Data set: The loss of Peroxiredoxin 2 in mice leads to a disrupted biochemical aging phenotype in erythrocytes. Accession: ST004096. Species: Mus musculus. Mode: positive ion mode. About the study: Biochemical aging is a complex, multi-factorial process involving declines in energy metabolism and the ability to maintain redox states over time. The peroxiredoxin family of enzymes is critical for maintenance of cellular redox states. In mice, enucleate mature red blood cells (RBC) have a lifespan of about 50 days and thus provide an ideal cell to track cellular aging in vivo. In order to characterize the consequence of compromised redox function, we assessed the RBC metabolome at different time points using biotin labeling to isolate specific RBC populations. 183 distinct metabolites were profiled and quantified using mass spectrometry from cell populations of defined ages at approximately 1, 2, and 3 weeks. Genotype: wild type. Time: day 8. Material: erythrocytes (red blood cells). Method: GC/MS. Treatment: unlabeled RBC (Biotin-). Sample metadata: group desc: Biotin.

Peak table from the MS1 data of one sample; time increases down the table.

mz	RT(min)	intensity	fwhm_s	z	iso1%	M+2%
191.1	9.71	1.0e5	2	-	-	-
53.3	9.71	9.9e4	2	-	-	-
127.0	9.71	9.8e4	1	-	-	-
199.2	9.71	9.6e4	2	-	-	-
78.7	9.71	9.3e4	1	-	-	-
257.3	9.71	8.9e4	2	-	-	-
157.1	9.71	8.1e4	1	-	-	-
173.1	9.71	8.0e4	1	-	-	-
125.3	9.71	7.6e4	1	-	-	-
113.0	9.71	7.5e4	2	-	-	-
93.1	9.71	7.0e4	1	-	-	-
100.1	9.71	6.9e4	1	-	-	-
188.2	9.71	6.5e4	1	-	-	-
265.6	9.71	6.4e4	2	-	-	-
78.1	9.71	6.4e4	1	-	-	-
242.2	9.71	6.0e4	1	-	-	-
140.1	9.71	5.9e4	1	-	-	-
110.0	9.71	5.9e4	1	-	-	-
98.0	9.72	2.8e5	1	-	-	-
83.1	9.72	2.8e5	1	-	-	-
144.1	9.72	2.7e5	1	-	-	-
70.1	9.72	2.3e5	1	-	-	-
68.2	9.72	1.8e5	2	-	-	-
171.1	9.72	1.4e5	1	-	-	-
267.3	9.72	1.4e5	2	-	-	-
105.2	9.72	1.2e5	1	-	-	-
53.1	9.72	1.2e5	2	-	-	-
60.2	9.72	1.2e5	1	-	-	-
114.5	9.72	1.2e5	2	-	-	-
87.1	9.72	1.1e5	1	-	-	-
244.1	9.72	9.1e4	1	-	-	-
112.2	9.72	9.1e4	1	-	-	-
91.1	9.72	8.2e4	1	-	-	-
142.3	9.72	7.8e4	2	-	-	-
109.1	9.72	7.4e4	1	-	-	-
79.3	9.72	7.3e4	1	-	-	-
107.0	9.72	7.0e4	1	-	-	-
215.2	9.72	6.6e4	1	-	-	-
120.1	9.72	6.5e4	1	-	-	-
96.1	9.72	1.6e5	1	-	-	-
